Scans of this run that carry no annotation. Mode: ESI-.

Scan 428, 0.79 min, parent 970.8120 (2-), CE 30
MZ,abundance %
333.058,5
626.706,4
690.682,17
698.681,5
730.674,28
748.641,15
766.659,8
770.649,4
772.637,5
774.619,22
788.631,34
790.600,5
792.625,5
798.660,5
804.687,5
814.604,4
818.654,6
832.623,27
834.639,13
848.592,11
850.622,6
856.615,28
861.614,4
870.609,6
872.620,10
902.621,8
906.557,9
916.560,100
924.581,22
934.571,39
952.581,31
978.559,6
1244.417,5
1550.268,4
1608.260,4
1610.276,4

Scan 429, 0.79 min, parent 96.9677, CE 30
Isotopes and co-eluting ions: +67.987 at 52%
MZ,abundance %
78.957,100
96.968,19

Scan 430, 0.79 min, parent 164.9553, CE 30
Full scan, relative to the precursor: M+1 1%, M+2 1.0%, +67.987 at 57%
MZ,abundance %
78.957,19
96.968,100

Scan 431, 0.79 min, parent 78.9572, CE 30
MZ,abundance %
78.957,100

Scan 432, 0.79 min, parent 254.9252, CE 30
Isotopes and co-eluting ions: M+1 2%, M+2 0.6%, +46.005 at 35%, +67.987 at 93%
MZ,abundance %
78.957,33
112.984,5
186.937,100
254.925,4

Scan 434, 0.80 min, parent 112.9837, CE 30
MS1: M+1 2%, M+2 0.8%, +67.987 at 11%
MZ,abundance %
56.697,16
57.411,15
57.483,16
59.419,17
63.572,18
68.711,100
69.377,15
82.938,16
93.550,18
96.834,26

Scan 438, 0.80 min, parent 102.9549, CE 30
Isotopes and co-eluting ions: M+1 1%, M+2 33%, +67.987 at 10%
MZ,abundance %
72.007,21
74.023,58
74.960,100
102.955,28

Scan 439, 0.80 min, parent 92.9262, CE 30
MZ,abundance %
92.926,100

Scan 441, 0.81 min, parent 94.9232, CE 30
MZ,abundance %
94.923,100

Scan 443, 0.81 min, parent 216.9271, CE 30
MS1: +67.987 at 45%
MZ,abundance %
69.908,3
78.957,36
96.920,39
96.968,100
120.953,4
148.948,7
198.916,13

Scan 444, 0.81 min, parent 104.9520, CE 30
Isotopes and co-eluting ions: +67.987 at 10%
MZ,abundance %
52.184,15
68.745,100
71.437,15
76.554,12
76.957,78
89.342,13
96.836,56
104.952,51

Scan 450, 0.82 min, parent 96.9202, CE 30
MZ,abundance %
78.957,100
96.920,21

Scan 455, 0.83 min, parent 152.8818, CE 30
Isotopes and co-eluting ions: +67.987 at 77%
MZ,abundance %
92.926,51
93.044,8
94.923,100
110.070,4
137.034,10

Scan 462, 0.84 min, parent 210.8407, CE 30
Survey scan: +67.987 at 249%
MZ,abundance %
92.926,100
94.923,98
154.010,7
154.060,12

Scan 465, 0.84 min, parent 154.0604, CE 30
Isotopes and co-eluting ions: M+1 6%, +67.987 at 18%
MZ,abundance %
72.007,4
78.957,23
93.044,22
94.923,29
96.920,15
96.968,100
108.055,4
110.070,10
136.050,6
136.916,17
137.034,23
154.060,80

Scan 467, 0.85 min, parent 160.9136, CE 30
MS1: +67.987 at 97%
MZ,abundance %
72.007,3
74.023,5
92.926,100
102.955,5
104.033,78
131.044,5

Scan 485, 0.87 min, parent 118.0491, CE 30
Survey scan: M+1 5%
MZ,abundance %
67.971,4
72.007,57
74.023,100
118.049,25

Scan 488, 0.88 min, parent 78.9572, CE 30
MZ,abundance %
78.917,2
78.957,100

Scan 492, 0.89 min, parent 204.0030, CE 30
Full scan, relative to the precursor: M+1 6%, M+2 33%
MZ,abundance %
102.054,11
128.033,19
146.044,100
147.048,4
168.026,19
204.003,3

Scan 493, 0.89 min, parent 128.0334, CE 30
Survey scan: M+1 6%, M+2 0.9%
MZ,abundance %
69.985,1
82.028,2
84.043,1
85.028,2
101.022,1
128.033,100

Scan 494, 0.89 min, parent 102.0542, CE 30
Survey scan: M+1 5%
MZ,abundance %
68.916,5
96.833,2
96.839,1
102.054,100

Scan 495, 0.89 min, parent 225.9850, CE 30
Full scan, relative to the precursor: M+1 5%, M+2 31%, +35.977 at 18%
MZ,abundance %
168.026,100
169.030,4
225.985,20

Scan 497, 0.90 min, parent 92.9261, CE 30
MZ,abundance %
59.028,1
87.984,1
92.926,100

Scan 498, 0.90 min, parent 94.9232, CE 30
MZ,abundance %
69.950,1
69.954,1
94.923,100

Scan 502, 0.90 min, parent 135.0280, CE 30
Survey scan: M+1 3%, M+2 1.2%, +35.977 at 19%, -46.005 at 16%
MZ,abundance %
59.012,8
72.991,8
75.007,100
96.968,5
117.017,7
135.028,51

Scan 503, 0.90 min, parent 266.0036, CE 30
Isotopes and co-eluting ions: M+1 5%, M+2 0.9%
MZ,abundance %
92.926,22
96.968,3
102.054,15
128.033,20
146.044,100
147.048,4
150.885,5

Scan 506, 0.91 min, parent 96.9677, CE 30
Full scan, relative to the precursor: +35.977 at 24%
MZ,abundance %
78.957,100
96.968,20

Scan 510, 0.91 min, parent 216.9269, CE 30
MZ,abundance %
78.957,34
96.920,7
96.968,100
198.916,13

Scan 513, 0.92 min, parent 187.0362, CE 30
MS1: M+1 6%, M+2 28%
MZ,abundance %
78.957,55
80.961,12
96.968,18
98.972,36
125.095,100
128.033,44
131.081,18
170.044,10

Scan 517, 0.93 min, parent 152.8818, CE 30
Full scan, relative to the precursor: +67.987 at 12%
MZ,abundance %
78.957,24
92.926,50
94.923,100
96.968,4

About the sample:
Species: Homo sapiens
Preparation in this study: Cell extracts dried and redissolved in 50% acetonitrile; UPLC HSS T3 column, water/acetonitrile with 0.1% formic acid gradient; Q-Exactive Plus, positive and negative ESI separately, m/z 70-1050.
Genotype: wild type (negative control shRNA)
Treatment: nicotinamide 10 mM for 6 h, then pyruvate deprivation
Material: colorectal cancer cells
Strain: RKO
Method: negative mode, HSS T3 reversed phase
Time: 72 h pyruvate deprivation
Study: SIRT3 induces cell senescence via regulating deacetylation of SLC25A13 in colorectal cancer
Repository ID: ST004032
